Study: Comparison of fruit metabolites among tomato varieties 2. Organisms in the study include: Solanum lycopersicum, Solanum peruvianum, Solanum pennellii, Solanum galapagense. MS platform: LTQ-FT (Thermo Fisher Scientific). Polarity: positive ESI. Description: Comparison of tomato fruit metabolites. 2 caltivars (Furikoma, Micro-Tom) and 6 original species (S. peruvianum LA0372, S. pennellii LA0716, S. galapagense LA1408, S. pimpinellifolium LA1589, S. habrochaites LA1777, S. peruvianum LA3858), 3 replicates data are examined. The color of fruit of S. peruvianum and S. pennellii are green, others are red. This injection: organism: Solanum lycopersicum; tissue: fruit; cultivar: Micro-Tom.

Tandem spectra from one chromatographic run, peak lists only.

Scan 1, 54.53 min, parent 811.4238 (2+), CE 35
666.515 13
680.205 50
681.011 13
722.802 13
736.743 100
737.464 28
788.470 28
793.736 11
1164.501 9
1165.505 21

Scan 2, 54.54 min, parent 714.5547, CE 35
336.075 3
370.112 3
534.187 28
549.215 3
552.161 6
573.432 39
691.274 3
695.807 20
696.430 100
697.357 8

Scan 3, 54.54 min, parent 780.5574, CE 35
500.314 58
502.422 51
518.460 38
521.503 34
548.376 100
549.097 30
639.536 57
697.238 60
721.325 49
763.640 28

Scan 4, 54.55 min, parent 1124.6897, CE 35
864.519 2
994.732 3
995.630 7
1038.546 4
1065.689 24
1066.601 100
1067.621 4
1096.691 4
1105.859 5
1106.668 24

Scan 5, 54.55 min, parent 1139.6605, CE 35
1010.561 5
1053.565 2
1081.537 100
1082.619 4
1111.529 4
1121.576 38

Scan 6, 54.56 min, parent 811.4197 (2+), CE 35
666.285 13
680.375 57
722.977 16
736.427 13
737.120 100
788.654 23
793.966 9
1164.463 8
1165.552 18
1222.514 8

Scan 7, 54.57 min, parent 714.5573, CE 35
307.680 3
396.114 6
415.125 6
534.408 18
552.017 5
573.432 46
587.516 3
599.748 9
696.355 100
697.351 10

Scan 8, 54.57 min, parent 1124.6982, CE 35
995.559 7
1038.557 4
1066.553 100
1067.634 4
1096.550 3
1106.577 26

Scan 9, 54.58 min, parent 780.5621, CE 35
500.564 100
502.369 71
520.086 24
597.390 39
639.308 33
652.199 44
697.395 30
722.471 25
752.257 27
763.562 24

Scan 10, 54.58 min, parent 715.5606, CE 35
394.392 4
434.353 3
517.278 4
535.509 19
548.969 4
574.455 16
617.178 3
669.303 4
697.234 100
698.073 6

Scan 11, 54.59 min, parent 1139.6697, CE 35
1010.495 5
1053.728 2
1081.557 100
1082.611 3
1111.625 3
1121.568 39

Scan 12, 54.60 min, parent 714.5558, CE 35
534.306 27
549.933 2
560.923 3
573.500 17
599.535 4
647.470 3
696.383 100
697.725 3

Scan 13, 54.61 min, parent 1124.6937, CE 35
994.557 4
995.593 6
1038.657 4
1065.611 43
1066.594 100
1067.691 3
1096.702 3
1105.623 9
1106.609 26

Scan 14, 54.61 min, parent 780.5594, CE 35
518.432 58
548.575 100
575.529 36
597.494 40
639.312 35
682.328 62
697.327 41
721.296 80
730.896 61
763.234 38

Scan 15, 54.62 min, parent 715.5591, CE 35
389.247 2
534.599 5
535.481 18
573.656 2
574.482 17
635.322 3
683.771 5
696.118 3
697.396 100
698.224 11

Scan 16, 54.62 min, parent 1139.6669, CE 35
1010.476 3
1081.531 100
1082.674 4
1111.585 3
1121.626 38

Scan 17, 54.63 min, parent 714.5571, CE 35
490.011 2
534.381 14
552.047 4
573.409 18
599.418 5
604.185 3
696.421 100
697.442 7

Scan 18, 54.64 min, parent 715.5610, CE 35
380.353 5
396.699 4
517.254 8
534.282 9
535.303 5
553.318 14
573.247 4
574.437 23
696.843 22
697.500 100

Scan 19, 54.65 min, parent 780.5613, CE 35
500.339 100
502.313 67
518.198 38
520.357 24
548.918 57
597.519 24
639.649 23
697.463 68
721.596 27
771.909 18

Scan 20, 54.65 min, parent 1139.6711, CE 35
1010.414 4
1053.619 3
1081.553 100
1082.511 4
1111.572 3
1121.574 39

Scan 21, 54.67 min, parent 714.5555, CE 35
516.345 3
534.371 37
552.312 5
573.442 29
599.369 3
691.350 2
696.295 100
697.216 5
705.664 2

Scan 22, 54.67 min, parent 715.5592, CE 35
517.528 4
535.269 28
536.005 4
574.430 11
576.740 5
605.885 4
683.476 3
696.336 8
697.426 100
698.292 4

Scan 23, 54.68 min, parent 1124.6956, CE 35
864.513 2
994.800 3
995.601 6
1038.628 4
1065.722 21
1066.604 100
1067.572 3
1096.606 4
1105.801 4
1106.609 25

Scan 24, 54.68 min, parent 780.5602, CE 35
500.483 85
502.475 100
520.442 60
587.534 22
597.698 51
618.280 37
639.440 80
721.444 88
762.289 31
763.572 19

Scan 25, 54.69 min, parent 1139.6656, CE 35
1010.536 4
1053.672 3
1081.566 100
1082.590 3
1111.671 2
1121.582 39

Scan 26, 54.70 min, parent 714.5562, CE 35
516.462 6
533.722 2
534.388 28
573.399 16
599.419 2
634.087 3
662.754 3
696.292 100
697.141 9
698.253 3

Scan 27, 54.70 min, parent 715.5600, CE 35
319.762 4
512.610 4
535.474 19
552.041 8
553.165 9
574.365 22
610.615 7
662.135 4
697.269 100
698.265 9

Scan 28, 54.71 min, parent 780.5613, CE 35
308.283 28
309.359 59
500.558 64
548.285 100
558.760 32
582.324 28
597.482 45
639.311 56
721.353 76
733.448 27

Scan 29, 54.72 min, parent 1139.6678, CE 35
1010.521 5
1053.550 2
1081.583 100
1082.499 4
1111.564 3
1121.613 41

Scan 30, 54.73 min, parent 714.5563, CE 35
504.377 2
534.314 22
551.755 2
553.693 3
573.320 18
599.460 4
654.365 3
696.287 100
697.354 4
698.537 3

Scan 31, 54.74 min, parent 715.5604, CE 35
290.935 2
534.557 9
535.537 20
553.216 7
574.523 18
600.694 2
617.280 2
667.995 3
669.367 4
697.303 100

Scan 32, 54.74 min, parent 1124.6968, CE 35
995.563 6
1038.675 3
1066.547 100
1067.646 2
1096.641 3
1105.831 2
1106.605 21

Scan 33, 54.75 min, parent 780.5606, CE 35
336.396 36
500.416 100
502.457 33
505.568 56
518.219 34
572.580 45
639.139 49
680.358 38
686.250 34
762.570 40

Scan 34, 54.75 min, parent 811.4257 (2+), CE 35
666.666 10
679.883 11
680.534 39
723.118 12
736.917 100
788.344 15
789.075 6
793.975 6
1164.471 7
1165.485 15

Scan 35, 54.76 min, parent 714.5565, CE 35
534.368 25
549.150 5
552.180 10
573.419 9
599.413 2
696.299 100
697.174 5

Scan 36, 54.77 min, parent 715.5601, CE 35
507.029 3
519.348 3
534.499 7
535.335 12
553.248 7
573.469 5
574.430 11
600.355 3
697.340 100
698.239 9

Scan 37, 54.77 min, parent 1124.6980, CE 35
995.620 6
1038.593 3
1066.573 100
1067.635 4
1096.623 4
1106.603 25

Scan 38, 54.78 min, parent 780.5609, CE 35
500.331 45
502.364 100
518.145 59
520.346 79
548.887 57
582.494 32
605.485 55
697.494 66
728.308 65
763.660 31

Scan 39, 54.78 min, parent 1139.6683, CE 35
1010.511 4
1053.630 3
1081.531 100
1082.534 3
1111.565 3
1121.538 40

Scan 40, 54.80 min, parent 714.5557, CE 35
366.907 3
383.434 3
516.584 7
534.319 27
554.154 3
573.486 24
668.982 4
670.456 3
696.292 100
697.310 7

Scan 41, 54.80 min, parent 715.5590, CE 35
317.154 4
375.304 3
398.840 3
517.458 3
534.435 6
535.095 16
574.506 18
600.432 4
696.381 14
697.364 100

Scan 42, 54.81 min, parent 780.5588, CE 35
491.913 36
500.532 80
502.242 100
518.433 43
519.917 39
520.606 36
554.351 50
641.156 36
721.215 37
762.580 77

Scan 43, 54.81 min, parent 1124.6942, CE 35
995.648 8
1038.677 4
1065.684 23
1066.594 100
1067.677 4
1096.663 4
1105.824 4
1106.608 26

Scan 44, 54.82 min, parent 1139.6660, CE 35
1010.530 4
1053.619 3
1081.527 100
1082.485 3
1111.683 3
1121.562 43

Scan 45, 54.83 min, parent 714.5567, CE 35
337.078 3
377.033 2
516.682 3
534.400 32
573.412 22
599.701 3
619.210 3
672.489 3
696.348 100
697.422 3

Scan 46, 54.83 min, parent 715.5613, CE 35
485.435 5
534.788 10
535.497 25
573.988 15
574.724 12
668.650 7
696.621 19
697.420 100
698.412 20
706.772 6

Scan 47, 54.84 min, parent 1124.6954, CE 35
995.595 6
1038.592 3
1066.522 100
1067.693 3
1096.600 4
1106.559 26

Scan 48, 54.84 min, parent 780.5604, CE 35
467.481 30
500.389 100
502.259 42
505.161 28
518.280 23
520.256 68
697.405 37
721.372 34
762.355 32
771.279 28

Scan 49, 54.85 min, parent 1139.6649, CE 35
1010.556 5
1053.568 3
1081.521 100
1082.615 4
1111.532 3
1121.576 42

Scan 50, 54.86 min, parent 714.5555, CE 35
516.278 3
534.338 23
551.971 4
553.393 3
573.483 19
599.825 3
695.738 8
696.448 100
697.547 4

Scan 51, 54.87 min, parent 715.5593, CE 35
283.346 5
459.204 6
534.564 7
535.461 37
552.492 6
553.372 8
574.573 20
655.423 6
668.589 5
697.259 100

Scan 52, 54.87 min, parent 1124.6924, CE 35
864.532 2
994.757 2
995.632 6
1038.616 4
1065.841 19
1066.641 100
1067.595 4
1096.628 4
1106.564 31

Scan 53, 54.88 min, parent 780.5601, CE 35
309.248 33
432.947 13
482.371 21
500.412 26
502.500 100
590.717 16
639.428 29
696.892 18
697.496 14
721.309 49

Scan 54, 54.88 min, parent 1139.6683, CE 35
1010.464 4
1053.560 3
1081.530 100
1082.573 3
1111.560 3
1121.603 41

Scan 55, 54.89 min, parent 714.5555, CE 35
516.394 7
534.435 21
551.895 4
553.909 3
573.390 30
696.341 100
697.152 8

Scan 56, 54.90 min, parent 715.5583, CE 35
434.238 6
534.372 11
535.420 23
553.088 6
574.412 25
600.539 6
676.773 6
696.656 8
697.318 100
698.278 8

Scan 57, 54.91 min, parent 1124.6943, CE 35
995.568 8
1038.633 4
1065.705 20
1066.609 100
1067.654 5
1096.691 4
1105.739 3
1106.651 28

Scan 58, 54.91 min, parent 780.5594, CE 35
309.328 53
500.409 100
502.409 62
548.117 58
569.178 40
639.197 41
666.038 46
682.519 41
721.390 41
763.296 40

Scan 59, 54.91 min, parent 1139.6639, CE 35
1010.598 4
1053.577 3
1081.487 100
1082.622 5
1111.586 4
1121.613 40

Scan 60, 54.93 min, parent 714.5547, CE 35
534.492 24
549.809 3
552.138 4
573.398 23
599.568 3
617.094 3
631.804 3
696.335 100
697.324 11
698.583 8

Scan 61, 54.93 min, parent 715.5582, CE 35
495.269 5
534.386 7
535.431 25
552.872 4
574.365 21
672.413 8
695.400 4
696.767 20
697.389 100
698.652 7

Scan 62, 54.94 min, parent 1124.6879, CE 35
864.538 2
995.595 6
1038.591 3
1065.773 17
1066.601 100
1067.641 3
1096.669 3
1105.919 3
1106.615 24

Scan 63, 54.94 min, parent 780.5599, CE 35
425.497 68
500.372 93
502.375 100
520.426 81
548.023 65
597.482 99
618.304 99
721.362 94
736.899 59
762.845 71

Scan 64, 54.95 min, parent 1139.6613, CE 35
1010.492 4
1053.576 3
1081.523 100
1082.624 3
1111.553 2
1121.559 37

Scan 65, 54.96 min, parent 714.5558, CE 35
534.402 14
552.205 10
564.439 3
573.429 24
599.563 6
602.507 3
678.301 4
696.302 100
697.170 4
705.666 4

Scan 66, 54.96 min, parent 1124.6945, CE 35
995.667 7
1038.642 4
1066.515 100
1067.594 3
1096.530 4
1106.552 23

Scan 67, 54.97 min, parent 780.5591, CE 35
500.275 45
502.277 96
518.446 67
520.293 38
548.400 100
616.431 39
617.374 65
618.333 64
697.237 72
721.544 40

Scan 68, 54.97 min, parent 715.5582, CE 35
446.952 7
486.206 6
517.481 12
535.308 16
553.297 12
574.393 28
617.447 8
670.197 6
697.325 100
698.414 9

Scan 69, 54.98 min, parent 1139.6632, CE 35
1010.442 4
1053.663 3
1081.584 100
1082.565 4
1111.502 3
1121.567 38

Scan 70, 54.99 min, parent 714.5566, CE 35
497.459 7
512.046 5
534.342 28
549.237 9
573.382 42
599.527 6
671.412 7
695.293 5
696.377 100
697.123 14

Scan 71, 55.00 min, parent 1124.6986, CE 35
864.550 2
949.604 2
995.538 7
1038.670 5
1065.954 13
1066.653 100
1067.671 4
1096.490 4
1106.569 28

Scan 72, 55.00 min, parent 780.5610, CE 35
500.369 61
502.422 100
518.500 42
520.258 91
617.596 35
618.492 61
697.678 44
721.382 80
758.039 53
762.461 45

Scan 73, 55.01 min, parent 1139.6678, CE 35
1010.571 4
1053.507 3
1081.513 100
1082.570 5
1111.577 2
1121.518 42
1122.617 2

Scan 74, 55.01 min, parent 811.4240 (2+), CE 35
666.454 13
680.275 45
681.006 17
722.820 10
736.761 100
737.507 32
788.577 24
794.120 10
1164.421 8
1165.550 17

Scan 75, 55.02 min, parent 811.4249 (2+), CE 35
666.227 12
680.219 52
681.028 14
722.975 19
736.786 100
737.470 30
788.506 23
793.630 12
1164.539 11
1165.544 20

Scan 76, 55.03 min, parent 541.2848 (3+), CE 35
482.031 2
491.366 13
497.722 3
509.672 7
525.577 6
679.728 3
736.521 100
737.372 3

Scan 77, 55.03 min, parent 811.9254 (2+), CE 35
667.118 8
680.260 20
680.947 36
723.517 11
737.165 100
737.984 18
788.967 28
794.161 10
1165.534 10
1166.531 11

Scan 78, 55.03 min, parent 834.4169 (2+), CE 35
695.767 38
696.415 14
738.477 15
752.497 68
793.346 15
794.179 38
802.588 100
817.287 14
1196.529 35
1253.566 14

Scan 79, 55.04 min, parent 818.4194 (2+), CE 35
665.966 18
680.045 48
736.258 49
736.897 13
777.756 32
778.502 18
786.590 100
1065.349 15
1164.481 39
1165.555 17

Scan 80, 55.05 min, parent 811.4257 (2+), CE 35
666.282 11
680.239 48
681.054 16
722.700 11
736.763 100
737.477 35
788.548 19
794.032 9
1165.559 17
1222.533 8

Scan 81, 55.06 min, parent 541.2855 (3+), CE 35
491.329 14
497.880 4
509.698 8
525.792 5
680.062 5
736.557 100

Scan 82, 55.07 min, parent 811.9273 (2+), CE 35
666.725 14
680.173 25
680.931 47
723.215 16
736.773 52
737.475 100
788.836 22
794.079 12
1165.633 13
1166.551 18

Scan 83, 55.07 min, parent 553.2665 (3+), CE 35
527.872 25
538.468 23
541.792 46
575.460 49
622.088 31
632.034 76
676.553 49
690.309 100
691.034 69
733.034 41

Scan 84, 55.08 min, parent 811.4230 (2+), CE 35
666.243 12
680.221 41
681.020 14
722.778 11
736.897 100
737.853 6
788.420 22
794.019 9
1164.553 7
1165.461 15

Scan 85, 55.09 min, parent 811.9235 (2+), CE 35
666.323 11
680.583 54
681.457 9
723.316 14
736.585 33
737.462 100
788.934 23
794.107 11
1165.508 10
1166.496 15

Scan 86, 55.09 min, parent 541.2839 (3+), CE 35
491.433 12
497.752 2
509.698 9
525.748 5
582.816 2
680.045 5
736.551 100

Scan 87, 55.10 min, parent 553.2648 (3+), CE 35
457.057 17
460.819 19
541.851 33
632.015 46
676.539 33
681.856 17
690.511 100
701.573 24
733.135 26
746.986 20

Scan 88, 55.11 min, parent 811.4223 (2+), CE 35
666.115 11
680.244 45
680.976 13
722.998 14
736.953 100
788.359 17
789.009 10
793.610 9
1164.635 10
1165.571 18

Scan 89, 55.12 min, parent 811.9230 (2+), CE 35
666.952 10
680.374 24
681.049 30
723.502 12
736.696 34
737.473 100
788.921 22
794.197 12
1165.501 12
1166.495 15

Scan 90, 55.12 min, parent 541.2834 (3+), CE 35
482.002 2
491.401 13
497.917 4
509.755 11
525.573 6
680.081 5
736.528 100
737.373 4

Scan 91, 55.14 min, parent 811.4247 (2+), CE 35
666.207 17
680.183 41
681.026 18
722.764 9
727.966 10
736.806 100
737.537 23
788.450 15
793.668 10
1165.481 17

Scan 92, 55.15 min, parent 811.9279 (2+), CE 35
666.651 13
680.589 61
681.486 13
723.221 16
736.680 29
737.426 100
788.874 24
794.484 9
1165.523 11
1166.565 15

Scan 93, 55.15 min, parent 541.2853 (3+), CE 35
491.328 13
497.706 3
509.665 8
525.712 7
679.820 3
736.492 100

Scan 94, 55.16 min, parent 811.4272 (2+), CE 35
666.195 11
680.246 40
681.039 15
723.033 10
736.915 100
788.472 20
1066.483 7
1164.466 9
1165.491 16
1222.562 7

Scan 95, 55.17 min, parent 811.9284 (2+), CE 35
666.951 10
680.254 24
680.988 43
723.481 16
736.736 34
737.478 100
788.987 27
794.143 16
1165.645 9
1166.566 14

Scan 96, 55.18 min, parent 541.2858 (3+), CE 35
482.088 3
491.389 25
498.096 7
509.717 14
525.767 8
582.873 4
680.063 8
736.337 100
736.947 91
808.410 3

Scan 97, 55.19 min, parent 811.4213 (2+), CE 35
666.546 15
680.266 51
681.146 13
722.926 19
736.774 100
737.415 24
788.540 28
794.035 12
1165.505 18
1222.494 9

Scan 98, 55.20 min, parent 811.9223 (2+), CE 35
680.181 27
680.934 61
723.549 16
736.662 40
737.315 100
737.965 31
788.965 31
794.053 14
1165.507 14
1166.487 17

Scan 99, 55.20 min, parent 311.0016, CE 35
205.050 16
210.201 7
245.046 31
246.198 11
247.057 60
248.171 8
268.017 13
269.038 41
282.098 12
283.025 100

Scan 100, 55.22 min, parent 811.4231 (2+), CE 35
666.156 10
679.817 8
680.473 37
722.873 10
736.916 100
788.476 19
793.821 11
1164.578 8
1165.532 15
1222.553 7

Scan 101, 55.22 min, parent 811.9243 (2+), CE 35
667.058 11
680.182 27
680.986 41
723.356 12
736.672 37
737.418 100
788.981 18
794.072 10
1165.632 11
1166.546 13

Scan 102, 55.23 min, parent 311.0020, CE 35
202.987 7
205.026 15
245.035 29
246.171 13
247.041 66
248.148 9
267.922 11
268.914 37
282.199 14
282.996 100

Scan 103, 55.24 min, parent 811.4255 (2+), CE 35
666.563 13
680.271 40
680.981 14
722.854 12
736.951 100
788.493 18
793.692 8
1066.427 7
1165.496 17
1222.513 6

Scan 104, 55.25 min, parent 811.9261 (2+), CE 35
666.724 13
680.152 20
680.948 42
723.233 14
736.630 34
737.459 100
788.866 20
794.117 10
1165.565 10
1166.498 15

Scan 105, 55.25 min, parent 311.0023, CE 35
205.065 14
210.081 7
245.100 34
246.022 10
247.034 57
248.100 8
267.951 13
268.988 36
282.061 11
283.097 100

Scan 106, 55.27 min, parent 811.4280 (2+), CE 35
666.199 12
680.197 40
680.987 17
722.798 13
728.110 8
736.770 100
737.504 33
788.438 22
793.987 8
1165.455 21

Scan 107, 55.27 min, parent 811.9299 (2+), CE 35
666.639 14
680.116 25
680.974 51
723.167 19
736.640 34
737.318 100
737.943 22
789.009 26
1165.461 14
1166.482 17

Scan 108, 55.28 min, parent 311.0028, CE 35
204.070 9
205.018 16
245.032 31
246.089 12
247.030 58
248.090 9
267.972 12
268.966 39
282.138 13
282.984 100

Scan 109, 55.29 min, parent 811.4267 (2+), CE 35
666.249 13
680.273 52
681.067 19
722.772 10
728.057 8
736.783 100
737.476 34
788.481 24
1165.557 21
1222.558 8

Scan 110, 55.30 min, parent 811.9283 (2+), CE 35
666.472 15
680.157 26
680.944 51
723.637 14
736.790 42
737.514 100
788.937 33
794.212 13
1165.659 13
1166.524 18

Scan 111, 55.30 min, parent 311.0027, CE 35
203.943 8
205.057 12
245.090 30
246.085 10
247.081 54
248.073 9
267.923 15
269.041 39
281.995 11
283.088 100

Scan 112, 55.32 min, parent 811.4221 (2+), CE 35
666.322 14
680.390 50
723.025 11
736.952 100
788.485 18
793.877 7
1066.481 7
1164.549 7
1165.508 14
1222.602 8

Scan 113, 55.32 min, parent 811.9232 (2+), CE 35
666.127 13
680.172 28
680.940 60
723.538 17
736.680 41
737.371 100
738.094 21
788.813 21
1165.497 14
1166.468 18

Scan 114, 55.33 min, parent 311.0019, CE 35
203.020 7
205.027 12
245.058 28
246.160 12
247.033 60
248.128 10
268.027 13
269.025 34
282.097 13
282.993 100

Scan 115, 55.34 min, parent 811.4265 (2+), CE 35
666.350 20
680.273 55
680.915 12
722.802 16
736.772 100
737.495 38
788.483 25
794.071 9
1164.804 10
1165.602 19

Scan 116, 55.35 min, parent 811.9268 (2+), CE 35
679.902 11
680.677 44
681.436 13
723.039 16
736.642 28
737.417 100
788.899 25
794.059 13
1165.499 12
1166.477 15

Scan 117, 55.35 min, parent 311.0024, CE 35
204.139 7
205.070 15
245.019 31
246.056 12
247.016 58
248.119 8
267.939 11
269.017 43
281.983 9
282.987 100

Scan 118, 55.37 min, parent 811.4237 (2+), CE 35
666.388 19
680.361 70
722.897 17
736.772 100
737.498 37
788.485 31
793.926 11
1164.644 11
1165.550 20
1222.568 11
